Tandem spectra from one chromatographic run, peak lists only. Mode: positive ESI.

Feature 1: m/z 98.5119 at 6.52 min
m/e: 87.0038,96.0094,78.0000,88.0005,90.9444,86.0075
RelativeIntensity: 999,434,289,124,82,67

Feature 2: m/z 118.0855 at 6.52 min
m/e: 118.0855,90.9005,96.0073,90.9318
RelativeIntensity: 999,119,58,34

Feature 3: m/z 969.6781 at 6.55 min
m/e: 969.6692,242.9999,384.0751,686.7592,658.7513,848.0480,708.5612,217.0595,229.8438,257.0598,672.9982,756.9666,173.0921,265.0221,332.0722,891.7064,681.2238,707.4743
RelativeIntensity: 999,95,83,78,75,75,73,70,65,65,63,63,60,60,60,60,58,58

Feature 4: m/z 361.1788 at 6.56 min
m/e: 361.1784,115.9601,195.1188,327.1755,335.8459,141.9580,346.1897,301.8802,178.8580,255.2324,307.1370,359.2581,183.8704,194.8620,208.8531,231.8789,296.8901,358.0910
RelativeIntensity: 999,175,116,116,107,104,98,95,89,89,89,86,80,80,80,80,80,80

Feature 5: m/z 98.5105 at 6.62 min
m/e: 87.0044,96.0086,77.9993,82.9962,86.0073,90.9501
RelativeIntensity: 999,283,282,136,72,56

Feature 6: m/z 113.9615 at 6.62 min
m/e: 113.9634,90.9474,100.9430,108.9586,101.9462,91.0017,85.9474
RelativeIntensity: 999,383,304,76,29,26,21

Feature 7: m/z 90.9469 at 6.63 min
m/e: 88.0044,78.9989,87.0048,79.0211,88.9996
RelativeIntensity: 999,805,494,114,114

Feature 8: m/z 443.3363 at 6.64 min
m/e: 443.3364,256.8967,295.8955,398.1790,412.8985,119.0839,283.2466,316.2104,354.7649,296.0691,308.9693,419.1010,158.8611,317.8464,248.9044,300.0529,371.7965,143.9245
RelativeIntensity: 999,127,113,104,96,90,90,82,82,79,79,79,76,76,71,71,71,68

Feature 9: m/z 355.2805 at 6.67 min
m/e: 355.2821,163.0003,331.3020,332.3076,313.9965,160.9727,115.9565,113.1310,113.9732,128.0912,314.2939,145.1051,353.1971,313.2962,314.8545,304.9309,332.8488,338.1937
RelativeIntensity: 999,109,109,109,106,100,91,85,76,76,76,73,73,71,68,59,56,56

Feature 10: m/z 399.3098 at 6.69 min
m/e: 399.3122,377.0015,115.9595,367.0004,356.9964,133.9673,378.0068,358.0024,228.9256,236.1385,254.9245,123.9522,391.9957,244.9233,308.1219,368.1773,180.9964,368.9935
RelativeIntensity: 999,859,767,713,632,265,237,153,137,137,135,107,98,93,93,93,88,86

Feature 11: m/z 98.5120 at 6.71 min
m/e: 87.0047,96.0090,77.9966,88.0025,90.9479,97.0047,82.9951
RelativeIntensity: 999,379,209,72,72,70,54

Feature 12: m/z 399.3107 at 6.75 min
m/e: 399.3075,377.0026,115.9586,366.9983,356.9971,133.9701,347.0008,357.9996,395.9792,315.9856,368.0052,336.9813,323.7859,153.0563,337.4088,131.9750,134.9725,232.8533
RelativeIntensity: 999,375,352,320,219,157,79,59,53,50,48,38,37,34,34,33,33,33

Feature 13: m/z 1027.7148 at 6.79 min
m/e: 1027.7194,103.0496,592.9135,409.0529,622.0385,990.7625,256.1089,315.0576,407.8597,1024.9314,363.2856,657.5645,888.0414,911.6510,158.9563,795.0382,989.9784,1023.7419
RelativeIntensity: 999,122,119,115,112,108,105,102,98,98,95,91,91,91,88,88,88,88

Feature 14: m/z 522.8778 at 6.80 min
m/e: 509.4046,132.9694,459.2174,251.1631,291.8777,99.0827,179.1291,477.2660,265.0040,368.2632,462.3736,327.2038,389.8095,439.8129,496.8879,383.1765,194.8823,244.2916
RelativeIntensity: 999,528,500,471,442,428,428,428,414,385,385,371,371,371,371,357,328,328

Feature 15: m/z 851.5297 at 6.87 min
m/e: 851.5336,847.5938,455.2313,330.9923,259.0667,805.5204,647.3934,817.1215,473.2703,805.4385,848.4258,361.0343,329.1806,769.4935,352.0366,567.9473,154.9798,458.7045
RelativeIntensity: 999,143,130,105,100,95,89,89,86,84,84,76,73,73,67,67,65,65

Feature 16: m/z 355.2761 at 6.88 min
m/e: 355.2790,331.3015,142.9801,181.1355,279.1416,130.9821,353.3113,278.0812,252.2792,309.9928,99.0574,348.9946,198.2215,313.2969,100.0622,190.8346,127.0858,335.3644
RelativeIntensity: 999,145,74,68,56,55,53,48,47,42,40,40,39,39,37,37,35,35

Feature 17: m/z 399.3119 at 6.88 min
m/e: 399.3117,115.9587,367.0007,377.0059,356.9966,133.9703,227.9247,229.9225,376.0057,336.9916,285.9480,243.9408,377.9991,347.9998,245.9333,397.1167,148.9454,348.9940
RelativeIntensity: 999,589,389,215,145,138,116,113,108,86,84,81,71,69,66,62,59,59

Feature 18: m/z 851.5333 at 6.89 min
m/e: 851.5321,805.5331,87.0436,621.5521,522.3081,342.1743,815.0433,250.0822,669.7184,531.3007,815.8723,849.5683,292.8165,440.0250,784.2947,797.2184,805.7739,323.0213
RelativeIntensity: 999,152,131,76,74,63,61,55,53,49,49,49,46,46,46,46,46,44

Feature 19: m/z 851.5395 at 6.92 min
m/e: 851.5348,805.5152,847.5953,806.5259,848.6045,339.0282,214.1201,848.5726,812.9948,168.9067,415.3200,266.2163,680.0315,722.4598,87.0453,331.1071,653.1108,726.4935
RelativeIntensity: 999,118,100,84,82,61,59,59,54,49,49,46,46,46,43,43,41,41

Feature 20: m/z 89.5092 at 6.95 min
m/e: 87.0038,77.9984,82.9967,88.0057
RelativeIntensity: 999,264,73,56

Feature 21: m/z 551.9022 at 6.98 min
m/e: 117.0898,497.0565,313.2196,175.1340,478.1563,244.8553,234.9884,136.0889,225.0416,245.8539,502.4593,118.9814,283.1388,299.9348,406.0269,148.1183,336.8386,285.0077
RelativeIntensity: 999,874,749,708,708,687,666,645,603,583,562,541,541,541,541,520,520,479

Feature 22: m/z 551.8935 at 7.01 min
m/e: 287.6827,233.1722,175.1342,499.7843,215.1405,242.2890,314.1992,529.0000,195.1502,117.0943,309.2455,508.7354,543.3943,167.0124,495.2288,89.0615,313.1936,478.0395
RelativeIntensity: 999,958,816,795,775,775,775,754,714,652,652,652,571,550,489,428,428,428

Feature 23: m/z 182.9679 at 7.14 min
m/e: 141.9580,159.9691,97.9686,113.9651,156.1337,115.9568,98.9727,169.9425,115.9794,131.9727,154.9888,102.9451,144.9817,160.9711
RelativeIntensity: 999,626,519,266,80,78,69,58,55,55,53,51,47,40

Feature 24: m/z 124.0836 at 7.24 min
m/e: 113.9633,99.9489,109.9461,118.9669,82.9375,115.9404,114.9592,85.9440,110.9433
RelativeIntensity: 999,352,120,115,95,80,77,57,57

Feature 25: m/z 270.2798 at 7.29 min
m/e: 270.2808,178.0829,97.9652,228.8958,206.9052,259.0946,261.8680,265.8766,189.8617
RelativeIntensity: 999,126,114,107,101,92,82,79,63

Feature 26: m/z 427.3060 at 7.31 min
m/e: 427.3008,87.0432,305.8319,274.1678,356.8004,363.1772,383.9146,219.1600,117.0873,380.0764,410.3347,425.3065,131.9258,142.9850,421.2408,166.8250,385.0973,229.0829
RelativeIntensity: 999,100,60,58,56,52,52,50,48,48,48,48,46,44,42,40,40,36

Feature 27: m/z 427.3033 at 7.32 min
m/e: 427.3034,396.0128,291.1514,379.8231,233.1848,385.9361,119.0498,213.1244,141.0753,139.9228,275.8166,402.3247,402.9500,268.2559,423.9926,325.1480,403.2192,425.1822
RelativeIntensity: 999,84,82,58,56,56,53,51,49,46,46,46,44,43,43,37,34,34

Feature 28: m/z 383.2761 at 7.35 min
m/e: 383.2750,141.1636,297.0421,182.1511,363.8120,215.0941,321.2236,97.1011,197.0602,217.1035,252.8812,318.0820,205.0702,365.2932,126.0931,203.1222,219.8003,336.2856
RelativeIntensity: 999,100,95,89,87,84,84,82,82,82,79,79,69,69,64,64,64,61

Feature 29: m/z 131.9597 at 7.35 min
m/e: 121.9679,131.9623,121.9484,90.9085,122.9719,127.9733,106.9198,114.9643,86.0970
RelativeIntensity: 999,309,127,84,65,65,54,50,48

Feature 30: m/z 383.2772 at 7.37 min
m/e: 383.2785,381.3293,361.8904,247.1768,128.1145,365.0953,223.1000,274.9807,292.8214,170.9113,241.0151,282.8699
RelativeIntensity: 999,91,82,73,71,69,53,49,46,42,40,35

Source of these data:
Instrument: maXis
Study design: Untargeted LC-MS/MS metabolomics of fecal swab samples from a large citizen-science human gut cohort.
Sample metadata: run type: blank
Title: AmericanGut3K dataset
Tags: Fecal
